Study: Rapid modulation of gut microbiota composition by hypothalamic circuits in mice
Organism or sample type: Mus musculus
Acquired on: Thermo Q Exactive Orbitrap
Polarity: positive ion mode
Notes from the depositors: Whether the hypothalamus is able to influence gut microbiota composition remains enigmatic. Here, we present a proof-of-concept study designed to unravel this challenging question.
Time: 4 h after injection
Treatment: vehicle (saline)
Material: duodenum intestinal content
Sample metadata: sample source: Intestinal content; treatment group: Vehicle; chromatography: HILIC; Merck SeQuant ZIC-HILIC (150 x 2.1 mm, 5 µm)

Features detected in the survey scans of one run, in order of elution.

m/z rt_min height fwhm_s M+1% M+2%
141.1022 7.51 1.9e5 42 - -
126.0550 7.51 1.6e5 39 - -
111.0553 7.51 1.2e5 58 - -
300.1915 7.51 7.7e4 13 - -
110.0599 7.51 6.2e4 42 - -
80.0368 7.51 5.1e4 91 - -
279.0794 7.56 1.4e6 23 13 -
415.2910 7.56 1.1e6 19 21 -
76.0393 7.56 2.6e5 45 - -
514.3594 7.56 2.1e5 32 - -
226.1184 7.56 1.0e5 192 - -
122.0600 7.56 9.6e4 62 - -
604.3157 7.62 1.0e6 26 - -
318.1808 7.62 8.0e5 10 - -
122.0964 7.62 5.8e5 45 14 16
532.2934 7.62 5.5e5 13 - -
94.0525 7.62 5.2e5 98 - -
413.2753 7.62 4.7e5 23 - -
88.0392 7.62 4.7e5 58 - -
350.2071 7.62 2.4e5 16 - -
152.0647 7.62 2.1e5 69 - -
186.1238 7.62 1.5e5 26 - -
246.1696 7.62 1.3e5 29 - -
174.1273 7.62 1.1e5 58 - -
300.2013 7.62 1.0e5 61 - -
131.5334 7.62 9.9e4 49 - -
160.1871 7.67 1.7e6 16 - -
130.1590 7.67 1.5e6 58 10 -
160.1194 7.67 7.9e5 13 - -
232.1540 7.67 7.3e5 23 12 -
108.0681 7.67 6.1e5 55 - -
115.0946 7.67 3.9e5 13 - -
142.0262 7.67 3.5e5 19 - -
64.0160 7.67 3.4e5 32 - -
171.1491 7.67 2.8e5 55 - -
66.0340 7.67 2.1e5 58 - -
500.3040 7.67 2.1e5 23 - -
408.3103 7.67 1.9e5 74 - -
517.3299 7.67 1.7e5 23 - -
445.2476 7.67 1.6e5 19 - -
96.0443 7.67 1.5e5 46 - -
150.0775 7.67 1.2e5 58 - -
185.1284 7.67 1.1e5 32 - -
168.0652 7.67 1.1e5 29 - -
151.0964 7.67 1.0e5 42 - -
128.0705 7.67 1.0e5 52 - -
154.0860 7.67 9.9e4 23 - -
282.2788 7.67 9.9e4 78 - -
130.5332 7.67 9.2e4 42 - -
67.0292 7.67 9.0e4 58 - -
132.0655 7.67 8.1e4 39 - -
111.0917 7.67 6.9e4 36 - -
304.2993 7.67 6.2e4 26 - -
101.0597 7.72 8.6e5 13 - -
768.5533 7.72 3.8e5 13 61 -
88.1120 7.72 2.5e5 55 - -
82.0417 7.72 1.7e5 58 - -
171.1128 7.72 1.5e5 29 - -
69.0448 7.72 1.3e5 29 - -
155.1178 7.72 1.3e5 52 - -
147.0764 7.72 1.2e5 52 - -
372.3103 7.72 9.5e4 55 - -
134.0811 7.72 8.8e4 65 - -
152.0820 7.72 8.5e4 36 - -
131.1178 7.72 7.9e4 61 - -
376.2225 7.78 8.0e5 19 20 -
473.2755 7.78 7.2e5 32 28 -
508.3397 7.78 6.2e5 13 - -
67.0418 7.78 5.4e5 58 - -
128.0818 7.78 3.6e5 19 - -
605.3189 7.78 3.2e5 26 - -
318.1905 7.78 3.0e5 19 - -
120.0556 7.78 2.3e5 303 - -
113.0708 7.78 2.0e5 36 - -
127.0866 7.78 1.9e5 55 - -
201.1232 7.78 1.7e5 32 - -
195.1226 7.78 1.7e5 52 - -
447.2622 7.78 1.6e5 19 - -
459.3170 7.78 1.4e5 19 - -
139.0865 7.78 1.1e5 65 - -
167.0895 7.78 1.1e5 58 - -
169.0970 7.78 1.0e5 58 - -
103.9552 7.78 1.0e5 39 - -
163.0616 7.78 9.2e4 32 - -
106.0499 7.78 7.8e4 61 - -
89.5066 7.78 7.6e4 52 - -
141.0659 7.78 7.0e4 52 - -
167.1179 7.78 6.9e4 81 - -
125.1073 7.78 5.7e4 42 - -
90.0549 7.83 1.5e6 94 - -
394.1791 7.83 1.4e6 13 - -
83.0630 7.83 1.3e6 36 - -
267.1335 7.83 4.9e5 23 - -
96.0637 7.83 4.8e5 296 - -
274.1757 7.83 2.7e5 16 - -
360.1942 7.83 2.7e5 19 - -
225.0979 7.83 2.1e5 62 - -
131.0895 7.83 2.1e5 52 - -
310.1756 7.83 1.7e5 36 - -
120.1018 7.83 1.3e5 42 - -
85.0762 7.83 8.6e4 29 - -
127.0502 7.83 8.5e4 58 - -
383.2282 7.83 6.6e4 39 - -
449.2754 7.89 7.7e5 10 - -
138.0913 7.89 5.9e5 13 - -
341.1815 7.89 4.8e5 16 - -
304.2113 7.89 2.1e5 19 - -
121.0648 7.89 2.1e5 16 - -
290.1959 7.89 2.0e5 13 - -
546.3288 7.89 1.2e5 13 - -
114.0549 7.89 8.6e4 20 - -
88.0757 7.94 1.2e6 39 - -
401.2754 7.94 1.1e6 13 - -
116.0706 7.94 1.0e6 58 - -
316.1751 7.94 9.3e5 16 22 -
110.0200 7.94 8.2e5 52 - -
206.0447 7.94 8.1e5 13 - -
141.1135 7.94 5.2e5 46 - -
124.0757 7.94 4.2e5 20 - -
343.2951 7.94 3.7e5 16 - -
433.2468 7.94 2.7e5 16 - -
76.0393 7.94 2.7e5 23 - -
215.1388 7.94 2.6e5 52 - -
86.0599 7.94 2.5e5 58 - -
156.1382 7.94 2.2e5 45 - -
115.0865 7.94 2.1e5 58 - -
79.9898 7.94 1.9e5 39 - -
348.1945 7.94 1.9e5 32 - -
155.0814 7.94 1.8e5 26 - -
86.0963 7.94 1.7e5 20 - -
510.3552 7.94 1.7e5 16 - -
125.0709 7.94 1.7e5 55 - -
102.1277 7.94 1.4e5 23 - -
100.1120 7.94 7.9e4 49 - -
145.1084 7.94 7.9e4 16 - -
158.1176 7.94 7.6e4 13 - -
157.0973 7.94 7.2e4 20 - -
157.1334 7.94 7.1e4 16 - -
112.0757 7.94 7.0e4 13 - -
83.0694 7.94 6.9e4 52 - -
256.1750 7.94 6.7e4 52 - -
93.0447 7.94 6.4e4 26 - -
81.0643 7.94 6.0e4 23 - -
97.0760 7.94 5.5e4 13 - -
150.0386 7.94 5.2e4 20 - -
62.0369 7.94 4.9e4 20 - -
165.0770 7.99 1.3e6 84 - -
146.1175 7.99 1.3e6 13 - -
491.2318 7.99 9.2e5 16 21 -
182.9850 7.99 8.7e5 39 - -
758.5686 7.99 8.4e5 42 51 -
79.0291 7.99 6.0e5 68 - -
181.0971 7.99 4.7e5 13 - -
512.3443 7.99 4.5e5 20 - -
350.2071 7.99 3.1e5 23 - -
334.1790 7.99 2.8e5 33 - -
122.0270 7.99 2.8e5 49 - -
445.3017 7.99 2.2e5 20 - -
66.0340 7.99 2.0e5 33 - -
326.2071 7.99 1.8e5 13 - -
194.1174 7.99 1.5e5 13 - -
80.0496 7.99 1.5e5 65 - -
108.0574 7.99 1.4e5 58 - -
143.0816 7.99 1.3e5 62 - -
224.0115 7.99 1.1e5 88 - -
306.2788 7.99 9.8e4 72 - -
197.0007 7.99 9.5e4 23 - -
432.2797 7.99 8.3e4 52 - -
110.5215 7.99 7.7e4 42 - -
184.9855 7.99 7.6e4 20 - -
200.1281 7.99 7.4e4 13 - -
181.9883 7.99 7.3e4 20 - -
792.5886 8.05 4.8e5 13 41 -
408.2488 8.05 2.6e5 10 - -
140.0816 8.05 1.7e5 23 - -
86.0235 8.05 4.1e4 33 - -
413.2754 8.10 4.2e5 13 - -
796.5831 8.16 7.1e5 13 - -
794.6045 8.16 5.8e5 17 - -
76.0757 8.16 4.5e5 13 - -
90.1770 8.16 3.8e5 13 - -
768.5528 8.16 3.6e5 17 45 -
820.6187 8.16 7.1e4 13 - -
302.2070 8.21 1.8e6 13 18 -
885.6674 8.21 1.3e6 10 - -
768.5882 8.21 1.3e6 13 47 13
263.1387 8.21 7.6e5 13 - -
217.1545 8.21 6.4e5 10 - -
387.2597 8.21 6.0e5 10 - -
770.5670 8.21 4.5e5 10 - -
887.6806 8.21 3.6e5 13 - -
796.6181 8.21 2.6e5 17 - -
839.6327 8.21 2.0e5 13 - -
457.2653 8.21 9.4e4 23 - -
798.5948 8.21 8.1e4 17 - -
399.2597 8.27 7.3e5 13 - -
307.2221 8.27 4.5e5 17 - -
184.0647 8.27 1.1e5 23 - -
175.1100 8.33 1.8e6 13 - -
144.0807 8.33 1.1e6 13 - -
